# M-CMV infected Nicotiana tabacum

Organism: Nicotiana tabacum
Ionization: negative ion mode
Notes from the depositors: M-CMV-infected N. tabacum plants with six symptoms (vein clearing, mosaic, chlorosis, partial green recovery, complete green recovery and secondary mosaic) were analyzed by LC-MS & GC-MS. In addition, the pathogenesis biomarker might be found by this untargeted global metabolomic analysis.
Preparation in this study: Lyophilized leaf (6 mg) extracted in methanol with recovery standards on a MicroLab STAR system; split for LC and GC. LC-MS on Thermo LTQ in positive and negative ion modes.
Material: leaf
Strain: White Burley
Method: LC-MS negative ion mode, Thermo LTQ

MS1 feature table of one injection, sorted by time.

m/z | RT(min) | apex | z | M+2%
967.7 | 6.08 | 1.7e3 | - | -
416.5 | 6.08 | 1.3e3 | - | -
919.2 | 6.08 | 1.1e3 | - | -
593.7 | 6.08 | 9.0e2 | - | -
562.7 | 6.08 | 3.9e3 | - | -
545.6 | 6.09 | 1.1e3 | - | -
691.5 | 6.09 | 1.1e3 | - | -
837.3 | 6.10 | 4.3e3 | - | -
824.8 | 6.10 | 2.8e3 | - | -
658.6 | 6.10 | 1.6e3 | - | -
648.8 | 6.10 | 1.6e3 | - | -
864.6 | 6.10 | 1.5e3 | - | -
866.5 | 6.10 | 1.1e3 | - | -
850.4 | 6.10 | 9.4e2 | - | -
385.4 | 6.10 | 9.2e2 | - | -
555.6 | 6.10 | 8.9e2 | - | -
296.5 | 6.10 | 7.7e2 | - | -
520.6 | 6.11 | 3.4e3 | - | -
771.9 | 6.11 | 1.9e3 | - | -
591.7 | 6.11 | 1.6e3 | - | -
892.2 | 6.11 | 1.5e3 | - | -
693.6 | 6.11 | 1.3e3 | - | -
668.6 | 6.11 | 2.1e3 | - | -
905.4 | 6.11 | 1.7e3 | - | -
944.9 | 6.11 | 1.2e3 | - | -
623.5 | 6.11 | 1.1e3 | - | -
130.1 | 6.11 | 9.2e2 | - | -
264.3 | 6.11 | 7.6e2 | - | -
225.3 | 6.11 | 6.8e2 | - | -
896.4 | 6.11 | 6.6e2 | - | -
368.6 | 6.12 | 2.4e3 | - | -
369.4 | 6.12 | 1.5e3 | - | -
852.1 | 6.12 | 1.4e3 | - | -
364.4 | 6.12 | 1.4e3 | - | -
812.7 | 6.12 | 1.1e3 | - | -
982.2 | 6.12 | 1.1e3 | - | -
383.5 | 6.12 | 1.0e3 | - | -
951.7 | 6.12 | 8.6e2 | - | -
307.4 | 6.12 | 7.8e2 | - | -
426.6 | 6.12 | 6.9e2 | - | -
399.0 | 6.13 | 2.8e3 | - | -
755.6 | 6.13 | 2.3e3 | - | -
402.1 | 6.13 | 1.9e3 | - | -
643.3 | 6.13 | 1.8e3 | - | -
611.4 | 6.13 | 1.5e3 | - | -
707.8 | 6.13 | 1.2e3 | - | -
482.6 | 6.13 | 8.0e2 | - | -
594.5 | 6.13 | 7.9e2 | - | -
619.8 | 6.13 | 7.2e2 | - | -
810.5 | 6.14 | 2.1e3 | - | -
665.8 | 6.14 | 2.1e3 | - | -
226.3 | 6.14 | 1.5e3 | - | -
707.0 | 6.14 | 1.2e3 | - | -
483.4 | 6.14 | 9.3e2 | - | -
299.4 | 6.14 | 9.1e2 | - | -
499.5 | 6.14 | 7.0e2 | - | -
830.1 | 6.14 | 2.9e3 | - | -
825.8 | 6.14 | 2.5e3 | 1 | -
904.0 | 6.14 | 2.3e3 | - | -
810.2 | 6.14 | 2.2e3 | 1 | -
866.0 | 6.14 | 2.1e3 | - | -
726.7 | 6.14 | 2.0e3 | - | -
764.6 | 6.14 | 1.9e3 | - | -
956.4 | 6.14 | 1.6e3 | - | -
377.2 | 6.14 | 1.1e3 | - | -
351.4 | 6.14 | 9.9e2 | - | -
464.6 | 6.14 | 9.8e2 | - | -
335.4 | 6.14 | 7.7e2 | - | -
964.8 | 6.14 | 6.3e2 | - | -
503.6 | 6.14 | 5.9e2 | - | -
172.4 | 6.15 | 3.0e3 | - | -
880.0 | 6.15 | 1.4e3 | - | -
798.6 | 6.15 | 1.2e3 | - | -
931.8 | 6.15 | 1.2e3 | - | -
765.1 | 6.15 | 1.2e3 | - | -
189.1 | 6.15 | 9.5e2 | - | -
392.9 | 6.15 | 8.9e2 | - | -
854.5 | 6.16 | 4.0e3 | - | -
853.6 | 6.16 | 3.8e3 | - | -
856.6 | 6.16 | 3.3e3 | - | -
641.7 | 6.16 | 2.4e3 | - | -
138.0 | 6.16 | 2.3e3 | - | -
780.0 | 6.16 | 2.1e3 | - | -
397.5 | 6.16 | 2.1e3 | - | -
535.7 | 6.16 | 1.5e3 | - | -
695.1 | 6.16 | 1.4e3 | - | -
877.7 | 6.16 | 1.3e3 | - | -
506.7 | 6.16 | 1.3e3 | - | -
906.5 | 6.16 | 1.3e3 | - | -
250.2 | 6.16 | 1.2e3 | - | -
215.2 | 6.16 | 1.0e3 | - | -
577.6 | 6.16 | 9.3e2 | - | -
709.7 | 6.17 | 2.5e3 | - | -
523.6 | 6.17 | 2.3e3 | - | -
828.2 | 6.17 | 2.1e3 | - | -
891.8 | 6.17 | 1.7e3 | - | -
549.6 | 6.17 | 1.2e3 | - | -
597.6 | 6.17 | 1.0e3 | - | -
981.2 | 6.17 | 6.9e2 | - | -
188.1 | 6.17 | 6.7e2 | - | -
709.0 | 6.17 | 2.0e3 | - | -
181.1 | 6.17 | 1.8e3 | - | -
337.5 | 6.17 | 1.7e3 | - | -
640.6 | 6.17 | 1.7e3 | - | -
590.7 | 6.17 | 1.6e3 | - | -
599.5 | 6.17 | 1.6e3 | - | -
695.9 | 6.17 | 1.3e3 | - | -
824.0 | 6.17 | 1.2e3 | - | -
923.7 | 6.17 | 1.0e3 | - | -
209.2 | 6.17 | 1.0e3 | - | -
439.4 | 6.17 | 1.0e3 | - | -
323.8 | 6.17 | 8.6e2 | - | -
592.8 | 6.17 | 8.1e2 | - | -
200.2 | 6.17 | 7.1e2 | - | -
965.6 | 6.17 | 6.1e2 | - | -
397.2 | 6.18 | 3.7e3 | 1 | -
879.4 | 6.18 | 1.6e3 | - | -
106.2 | 6.18 | 1.6e3 | - | -
327.4 | 6.18 | 1.6e3 | - | -
593.4 | 6.18 | 1.4e3 | - | -
895.5 | 6.18 | 1.1e3 | - | -
229.2 | 6.18 | 1.0e3 | - | -
919.6 | 6.18 | 9.6e2 | - | -
829.6 | 6.19 | 2.8e3 | - | -
632.9 | 6.19 | 1.9e3 | - | -
712.7 | 6.19 | 1.9e3 | - | -
903.2 | 6.19 | 1.7e3 | - | -
267.4 | 6.19 | 1.1e3 | - | -
608.6 | 6.19 | 9.3e2 | - | -
679.4 | 6.19 | 7.3e2 | - | -
606.9 | 6.19 | 6.0e2 | - | -
855.6 | 6.20 | 3.1e3 | - | -
564.7 | 6.20 | 2.8e3 | 1 | -
735.0 | 6.20 | 1.5e3 | - | -
265.2 | 6.20 | 1.2e3 | - | -
771.9 | 6.20 | 1.2e3 | - | -
688.5 | 6.20 | 1.1e3 | - | -
799.0 | 6.20 | 7.8e2 | - | -
913.2 | 6.20 | 7.8e2 | - | -
864.7 | 6.20 | 7.6e2 | - | -
341.4 | 6.20 | 7.3e2 | - | -
406.5 | 6.20 | 3.5e3 | - | -
867.8 | 6.20 | 3.1e3 | - | -
863.2 | 6.20 | 2.0e3 | - | -
953.3 | 6.20 | 1.7e3 | - | -
878.5 | 6.20 | 1.5e3 | - | -
567.6 | 6.20 | 1.4e3 | - | -
301.2 | 6.20 | 1.4e3 | - | -
313.3 | 6.20 | 5.8e2 | - | -
400.4 | 6.21 | 3.3e3 | - | -
381.5 | 6.21 | 3.0e3 | - | -
699.6 | 6.21 | 3.0e3 | - | -
889.7 | 6.21 | 1.7e3 | - | -
957.5 | 6.21 | 1.6e3 | - | -
426.9 | 6.21 | 1.5e3 | - | -
170.1 | 6.21 | 1.3e3 | - | -
585.7 | 6.21 | 1.2e3 | - | -
388.5 | 6.21 | 1.0e3 | - | -
690.8 | 6.21 | 9.2e2 | - | -
315.1 | 6.21 | 9.1e2 | - | -
431.5 | 6.21 | 7.3e2 | - | -
508.4 | 6.21 | 6.6e2 | - | -
676.2 | 6.22 | 3.6e3 | - | -
770.9 | 6.22 | 3.5e3 | - | -
889.0 | 6.22 | 3.4e3 | - | -
420.6 | 6.22 | 3.2e3 | - | -
888.2 | 6.22 | 3.2e3 | - | -
911.4 | 6.22 | 2.2e3 | 1 | -
891.0 | 6.22 | 2.2e3 | - | -
909.6 | 6.22 | 2.1e3 | - | -
326.6 | 6.22 | 1.9e3 | - | -
947.8 | 6.22 | 1.7e3 | - | -
920.2 | 6.22 | 1.6e3 | - | -
921.0 | 6.22 | 1.6e3 | - | -
421.4 | 6.22 | 1.6e3 | - | -
687.6 | 6.22 | 1.4e3 | - | -
524.6 | 6.22 | 1.4e3 | - | -
625.7 | 6.22 | 1.2e3 | - | -
672.7 | 6.22 | 1.2e3 | - | -
826.1 | 6.22 | 1.2e3 | - | -
656.9 | 6.22 | 1.1e3 | - | -
757.4 | 6.22 | 9.1e2 | - | -
483.6 | 6.22 | 6.6e2 | - | -
390.1 | 6.23 | 4.4e3 | - | -
151.1 | 6.23 | 2.7e3 | - | -
349.3 | 6.23 | 2.5e3 | - | -
609.4 | 6.23 | 2.3e3 | - | -
610.5 | 6.23 | 2.2e3 | - | -
903.7 | 6.23 | 2.1e3 | 1 | -
392.6 | 6.23 | 2.0e3 | - | -
729.8 | 6.23 | 1.7e3 | - | -
695.6 | 6.23 | 1.5e3 | - | -
900.8 | 6.23 | 1.4e3 | - | -
784.7 | 6.23 | 1.2e3 | - | -
703.7 | 6.23 | 1.2e3 | - | -
456.2 | 6.23 | 1.2e3 | - | -
509.3 | 6.23 | 1.1e3 | - | -
995.8 | 6.23 | 8.8e2 | - | -
551.7 | 6.23 | 8.0e2 | - | -
501.5 | 6.23 | 7.3e2 | - | -
496.5 | 6.23 | 5.7e2 | - | -
840.5 | 6.23 | 4.6e3 | - | -
779.7 | 6.23 | 3.4e3 | 1 | -
493.6 | 6.23 | 2.9e3 | - | -
480.5 | 6.23 | 2.5e3 | - | -
689.5 | 6.23 | 1.4e3 | - | -
535.2 | 6.23 | 1.3e3 | - | -
782.5 | 6.23 | 1.3e3 | 1 | -
271.2 | 6.23 | 1.1e3 | - | -
918.0 | 6.23 | 1.1e3 | - | -
919.0 | 6.23 | 1.0e3 | - | -
907.2 | 6.23 | 9.8e2 | - | -
547.5 | 6.23 | 9.2e2 | - | -
937.5 | 6.23 | 9.0e2 | - | -
922.3 | 6.23 | 7.4e2 | - | -
529.5 | 6.23 | 7.4e2 | - | -
734.7 | 6.23 | 7.3e2 | - | -
811.6 | 6.23 | 6.4e2 | - | -
868.4 | 6.24 | 3.4e3 | - | -
494.6 | 6.24 | 1.7e3 | - | -
697.8 | 6.24 | 1.6e3 | - | -
710.6 | 6.24 | 1.4e3 | - | -
627.5 | 6.24 | 1.3e3 | - | -
391.7 | 6.24 | 1.3e3 | - | -
927.1 | 6.24 | 1.1e3 | - | -
935.6 | 6.24 | 1.0e3 | - | -
851.2 | 6.24 | 1.0e3 | - | -
897.6 | 6.24 | 8.0e2 | 1 | -
305.3 | 6.24 | 6.9e2 | - | -
714.6 | 6.24 | 6.7e2 | - | -
952.0 | 6.24 | 5.4e2 | - | -
715.8 | 6.24 | 5.3e2 | - | -
954.7 | 6.25 | 2.0e3 | 1 | -
595.5 | 6.25 | 1.7e3 | - | -
402.1 | 6.25 | 1.5e3 | - | -
902.6 | 6.25 | 1.1e3 | - | -
651.7 | 6.25 | 9.3e2 | - | -
931.3 | 6.25 | 8.4e2 | - | -
735.7 | 6.25 | 8.3e2 | - | -
665.3 | 6.25 | 6.9e2 | - | -
226.1 | 6.25 | 6.0e2 | - | -
966.1 | 6.25 | 5.5e2 | - | -
962.6 | 6.25 | 5.4e2 | - | -
802.4 | 6.26 | 1.9e3 | - | -
160.2 | 6.26 | 1.2e3 | - | -
180.1 | 6.26 | 1.0e3 | - | -
925.8 | 6.26 | 8.5e2 | - | -
877.7 | 6.26 | 7.7e2 | - | -
928.9 | 6.26 | 6.6e2 | - | -
825.5 | 6.26 | 6.0e2 | - | -
242.8 | 6.26 | 2.9e3 | - | -
182.1 | 6.26 | 1.3e3 | - | -
975.8 | 6.26 | 8.6e2 | 1 | -
285.3 | 6.26 | 8.4e2 | - | -
315.3 | 6.26 | 6.4e2 | - | -
392.9 | 6.26 | 5.8e2 | - | -
147.0 | 6.27 | 2.7e3 | - | -
319.6 | 6.27 | 2.1e3 | - | -
954.0 | 6.27 | 1.6e3 | 1 | -
188.1 | 6.27 | 9.3e2 | - | -
935.3 | 6.27 | 7.1e2 | - | -
104.0 | 6.28 | 1.6e3 | - | -
358.0 | 6.28 | 7.3e2 | - | -
175.1 | 6.29 | 1.4e3 | - | -
228.3 | 6.29 | 1.0e3 | - | -
144.2 | 6.30 | 2.0e3 | - | -
264.6 | 6.30 | 1.6e3 | - | -
873.3 | 6.30 | 7.1e2 | - | -
209.1 | 6.30 | 6.8e2 | - | -
837.7 | 6.30 | 6.4e2 | - | -
278.6 | 6.31 | 1.2e3 | - | -
191.1 | 6.31 | 9.9e2 | - | -
267.0 | 6.31 | 6.9e2 | - | -
416.9 | 6.31 | 6.7e2 | - | -
327.0 | 6.31 | 5.7e2 | - | -
428.8 | 6.31 | 5.2e2 | - | -
350.9 | 6.31 | 5.1e2 | - | -
392.5 | 6.31 | 5.1e2 | - | -
228.9 | 6.31 | 3.0e3 | - | -
286.7 | 6.31 | 1.1e3 | - | -
272.8 | 6.31 | 1.0e3 | - | -
356.2 | 6.31 | 7.8e2 | - | -
264.9 | 6.32 | 1.5e3 | - | -
249.2 | 6.32 | 1.4e3 | - | -
484.6 | 6.32 | 9.2e2 | - | -
386.8 | 6.32 | 5.8e2 | - | -
498.6 | 6.32 | 5.7e2 | - | -
500.7 | 6.33 | 5.1e2 | - | -
251.0 | 6.34 | 1.7e3 | 1 | -
152.1 | 6.34 | 1.4e3 | - | -
378.9 | 6.34 | 7.0e2 | - | -
235.1 | 6.34 | 6.7e2 | - | -
364.6 | 6.34 | 6.7e2 | - | -
239.0 | 6.34 | 6.6e2 | - | -
370.1 | 6.34 | 5.7e2 | - | -
94.0 | 6.35 | 1.6e3 | - | -
399.8 | 6.35 | 9.4e2 | - | -
96.3 | 6.35 | 9.2e2 | - | -
440.7 | 6.35 | 8.1e2 | - | -
316.8 | 6.35 | 7.5e2 | - | -
348.8 | 6.35 | 6.9e2 | - | -
378.1 | 6.35 | 6.7e2 | - | -
266.4 | 6.35 | 5.6e2 | - | -
417.9 | 6.35 | 5.3e2 | - | -
250.3 | 6.36 | 1.8e3 | - | -
396.5 | 6.36 | 6.5e2 | - | -
280.5 | 6.37 | 1.4e3 | - | -
247.1 | 6.37 | 5.7e2 | - | -
120.1 | 6.37 | 1.0e3 | - | -
220.2 | 6.37 | 8.6e2 | - | -
314.8 | 6.37 | 8.0e2 | - | -
102.0 | 6.38 | 3.7e3 | - | -
164.1 | 6.38 | 3.2e3 | - | -
127.0 | 6.38 | 2.5e3 | - | -
162.1 | 6.38 | 1.4e3 | - | -
200.1 | 6.38 | 8.1e2 | - | -
212.1 | 6.38 | 7.9e2 | - | -
128.1 | 6.38 | 7.6e2 | - | -
230.0 | 6.38 | 7.6e2 | - | -
210.1 | 6.38 | 5.3e2 | - | -
327.0 | 6.40 | 5.2e2 | - | -
198.1 | 6.41 | 9.7e2 | - | -
206.9 | 6.42 | 1.2e3 | - | -
222.1 | 6.42 | 7.0e2 | - | -
301.5 | 6.42 | 5.9e2 | - | -
364.2 | 6.42 | 5.7e2 | - | -
193.1 | 6.43 | 8.8e2 | - | -
320.6 | 6.44 | 5.8e2 | - | -
111.1 | 6.48 | 1.2e3 | - | -
258.7 | 6.48 | 6.9e2 | 1 | -
176.1 | 6.48 | 5.7e2 | - | -
236.1 | 6.48 | 5.0e2 | - | -
231.1 | 6.50 | 9.0e2 | - | -
347.0 | 6.50 | 5.2e2 | - | -
90.2 | 6.51 | 2.7e3 | - | -
206.2 | 6.53 | 8.3e2 | - | -
88.2 | 6.54 | 2.2e3 | - | -
267.0 | 6.54 | 6.1e2 | - | -
160.2 | 6.55 | 1.3e3 | - | -
86.3 | 6.57 | 1.0e3 | - | -
192.9 | 6.62 | 1.6e3 | - | -
222.1 | 6.63 | 6.4e2 | - | -
236.7 | 6.66 | 1.5e3 | - | -
192.2 | 6.71 | 1.1e3 | - | -
222.0 | 6.73 | 5.8e2 | - | -
178.3 | 6.84 | 1.2e3 | - | -
156.2 | 6.86 | 6.8e2 | - | -
236.1 | 6.87 | 5.4e2 | - | -
236.6 | 6.90 | 7.7e2 | - | -
282.6 | 6.91 | 7.7e2 | - | -
300.4 | 7.01 | 5.3e2 | - | -
317.4 | 7.02 | 5.4e2 | - | -
178.2 | 7.08 | 7.1e2 | - | -
278.5 | 7.18 | 5.8e2 | - | -
178.2 | 7.19 | 1.0e3 | - | -
317.7 | 7.19 | 5.3e2 | - | -
96.2 | 7.28 | 9.4e2 | - | -
222.1 | 7.35 | 6.5e2 | - | -
178.2 | 7.37 | 9.3e2 | - | -
222.1 | 7.46 | 8.3e2 | - | -
